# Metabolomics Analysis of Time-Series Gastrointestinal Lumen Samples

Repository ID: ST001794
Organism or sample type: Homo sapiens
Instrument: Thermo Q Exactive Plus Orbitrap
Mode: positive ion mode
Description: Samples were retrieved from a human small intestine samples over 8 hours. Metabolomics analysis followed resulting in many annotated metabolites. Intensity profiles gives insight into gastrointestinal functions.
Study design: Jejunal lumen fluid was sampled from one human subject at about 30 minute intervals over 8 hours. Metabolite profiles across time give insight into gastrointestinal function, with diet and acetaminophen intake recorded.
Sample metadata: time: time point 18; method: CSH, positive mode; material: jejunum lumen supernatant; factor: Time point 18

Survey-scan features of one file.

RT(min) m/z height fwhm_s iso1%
10.24 802.8122 1.1e5 3 -
10.25 196.1807 1.8e5 6 -
10.25 215.1058 1.4e5 9 -
10.25 213.2331 1.2e5 2 -
10.25 278.2490 9.5e4 7 -
10.25 196.1187 9.2e4 4 -
10.26 214.1450 6.0e5 2 -
10.26 350.2314 9.2e4 6 -
10.28 159.0272 1.6e5 39 -
10.28 695.5765 1.3e5 4 -
10.28 449.1556 9.5e4 7 -
10.28 337.2557 9.2e4 13 -
10.29 214.1096 3.4e5 28 -
10.29 158.0640 9.3e4 5 -
10.31 214.1131 2.1e5 6 -
10.31 431.2399 1.3e5 3 -
10.32 210.0592 1.4e5 8 -
10.32 302.1417 1.3e5 4 -
10.32 268.2283 1.2e5 3 -
10.33 215.0359 9.8e4 12 -
10.34 394.2940 1.0e5 4 -
10.34 415.2133 9.3e4 2 -
10.35 214.0678 2.2e5 11 -
10.35 588.8213 1.4e5 3 -
10.35 213.1919 1.0e5 7 -
10.35 198.1347 9.7e4 10 -
10.36 291.2442 1.5e5 17 -
10.37 214.0305 5.8e5 6 -
10.37 332.2210 1.1e5 17 -
10.37 321.2607 1.8e5 7 -
10.38 336.2521 4.4e5 91 -
10.38 469.3307 1.6e5 24 -
10.38 292.2269 1.2e5 4 -
10.39 196.1598 1.7e5 19 -
10.39 142.1596 1.2e5 6 -
10.40 214.0714 4.1e5 12 -
10.40 214.1129 2.1e5 3 -
10.40 626.3506 1.5e5 7 -
10.41 214.0605 1.4e5 4 -
10.41 360.3249 1.1e5 3 -
10.42 142.0044 4.1e5 16 -
10.42 214.9575 2.0e5 5 -
10.42 215.1058 1.3e5 10 -
10.43 213.2285 1.8e5 7 -
10.43 378.2995 1.4e5 3 -
10.43 214.1505 6.3e5 14 -
10.43 199.1815 9.7e4 10 -
10.44 854.8304 1.2e5 3 -
10.44 196.1204 1.1e5 17 -
10.44 278.2491 1.1e5 3 -
10.46 801.6978 9.7e4 3 -
10.46 220.1685 1.1e5 6 -
10.46 372.3206 1.0e5 4 -
10.47 214.1095 3.0e5 8 -
10.47 164.1369 1.0e5 9 -
10.47 263.2383 9.2e4 5 -
10.51 214.1173 1.4e5 7 -
10.52 198.1965 1.4e5 3 -
10.52 312.2545 1.0e5 3 -
10.52 196.1809 1.8e5 6 -
10.52 214.1131 1.7e5 5 -
10.52 217.0989 9.4e4 26 -
10.53 530.8626 2.8e5 154 -
10.53 214.0713 2.7e5 2 -
10.53 805.5524 1.1e5 4 -
10.53 157.9921 9.5e4 11 -
10.53 152.1440 9.2e4 8 -
10.54 198.1776 2.9e5 22 -
10.54 177.0222 9.5e4 18 -
10.55 213.2289 1.8e5 9 -
10.55 214.9574 1.7e5 5 -
10.55 197.1682 1.3e5 74 -
10.56 214.0680 1.6e5 3 -
10.56 196.1622 1.3e5 7 -
10.56 624.8505 1.3e5 5 -
10.56 158.0217 1.1e5 4 -
10.57 210.0592 1.4e5 4 -
10.57 456.8584 9.8e4 9 -
10.58 478.8457 1.9e5 16 -
10.58 339.3465 1.2e5 3 -
10.58 532.8599 1.0e5 3 -
10.58 794.6178 3.7e5 6 -
10.58 214.0639 1.7e5 5 -
10.58 602.8619 1.3e5 5 -
10.58 524.8454 1.1e5 3 -
10.58 437.8770 9.8e4 2 -
10.59 619.5087 1.9e5 5 -
10.59 218.0853 1.8e5 6 -
10.59 196.2197 1.0e5 5 -
10.59 802.7220 9.1e4 5 -
10.60 200.1927 1.8e5 7 -
10.60 367.3373 1.8e5 4 -
10.60 160.0150 1.3e5 11 -
10.60 481.4000 1.1e5 5 -
10.60 158.0634 9.8e4 8 -
10.61 800.7173 5.2e5 5 -
10.61 856.7786 3.0e5 4 71
10.61 385.3480 2.6e5 4 36
10.61 1167.9184 2.1e5 4 -
10.62 158.0200 1.4e5 8 -
10.62 214.0647 1.2e5 4 -
10.62 198.1349 1.0e5 12 -
10.62 799.6951 1.9e5 4 -
10.63 842.7636 5.6e5 5 61
10.63 774.6909 2.2e5 6 -
10.63 140.9979 1.2e5 31 -
10.63 215.1058 1.2e5 4 -
10.63 372.0482 1.1e5 11 -
10.63 312.2548 1.1e5 4 -
10.65 214.0360 5.8e5 2 -
10.65 702.8663 1.6e5 4 -
10.65 650.8685 9.5e4 4 -
10.66 214.1434 3.0e5 5 -
10.66 805.5524 9.3e4 4 -
10.67 187.0624 4.3e5 343 -
10.67 199.1820 9.5e4 18 -
10.68 760.8257 1.1e5 3 -
10.68 363.9313 1.1e5 3 -
10.68 128.9540 1.1e5 6 -
10.68 844.8055 9.2e4 7 -
10.68 130.1325 9.2e4 2 -
10.70 214.0678 2.1e5 5 -
10.70 620.5119 1.1e5 4 -
10.71 842.7636 4.4e5 5 66
10.71 801.7198 3.9e5 5 -
10.71 857.7817 2.0e5 5 -
10.71 799.6954 1.6e5 3 -
10.72 369.3530 6.3e5 5 26
10.72 1167.9183 2.4e5 6 77
10.72 196.2210 1.1e5 7 -
10.72 828.7478 1.0e5 3 -
10.72 132.1388 1.0e5 4 -
10.72 588.8215 9.9e4 7 -
10.72 196.1599 1.6e5 7 -
10.72 220.0518 1.6e5 5 -
10.72 366.3745 1.3e5 10 -
10.72 187.1270 1.0e5 6 -
10.73 214.0714 3.6e5 12 -
10.73 619.5086 2.1e5 6 -
10.73 1533.2900 1.4e5 3 -
10.73 795.6181 1.3e5 4 -
10.73 802.7219 1.0e5 3 -
10.74 135.1021 5.2e5 100 -
10.74 558.8595 1.0e5 7 -
10.75 161.0269 1.1e5 3 -
10.76 422.3284 1.6e5 3 -
10.76 157.9907 1.1e5 8 -
10.77 682.8085 1.3e5 2 -
10.78 141.1392 1.1e5 8 -
10.78 196.1622 1.4e5 7 -
10.79 159.0272 1.4e5 10 -
10.79 844.8024 1.1e5 4 -
10.79 155.1549 1.1e5 6 -
10.80 214.0680 1.7e5 8 -
10.80 228.2336 1.0e5 7 -
10.81 158.9647 4.2e5 249 -
10.81 321.2607 1.3e5 5 -
10.81 319.2450 9.8e4 6 -
10.82 213.2287 1.8e5 11 -
10.82 214.9576 1.8e5 10 -
10.82 215.1058 1.1e5 3 -
10.83 217.1055 3.2e5 204 -
10.83 140.9978 1.1e5 6 -
10.83 350.2318 1.1e5 3 -
10.83 548.8304 1.0e5 6 -
10.83 212.2024 9.8e4 4 -
10.83 537.3972 9.2e4 4 -
10.83 805.5536 9.1e4 7 -
10.84 318.2417 4.6e5 203 -
10.84 334.2366 2.4e5 9 -
10.84 352.2473 1.6e5 16 -
10.84 532.8602 1.0e5 2 -
10.84 548.4694 9.7e4 5 -
10.84 481.2554 9.3e4 21 -
10.84 214.0596 1.5e5 5 -
10.84 760.8256 1.2e5 2 -
10.86 490.8715 1.6e5 23 -
10.86 180.1603 1.2e5 3 -
10.86 186.1861 1.0e5 2 -
10.87 845.7020 1.5e5 4 -
10.87 199.1817 1.0e5 11 -
10.87 852.8041 1.0e5 3 -
10.87 829.7292 5.2e5 4 50
10.87 824.7739 3.3e5 5 64
10.87 214.0644 2.0e5 6 -
10.88 214.1444 4.9e5 6 -
10.89 125.9867 1.2e5 7 -
10.89 196.1196 1.1e5 3 -
10.89 394.2944 9.7e4 3 -
10.90 214.1130 2.2e5 18 -
10.90 304.2623 1.7e5 9 -
10.90 414.8699 1.0e5 2 -
10.90 489.8941 9.7e4 7 -
10.90 214.1507 5.6e5 10 -
10.90 626.3510 1.3e5 2 44
10.90 336.2313 1.0e5 6 -
10.90 344.8673 1.0e5 5 -
10.91 214.1200 1.3e5 6 -
10.92 198.1967 1.4e5 12 -
10.93 142.9967 3.3e5 47 -
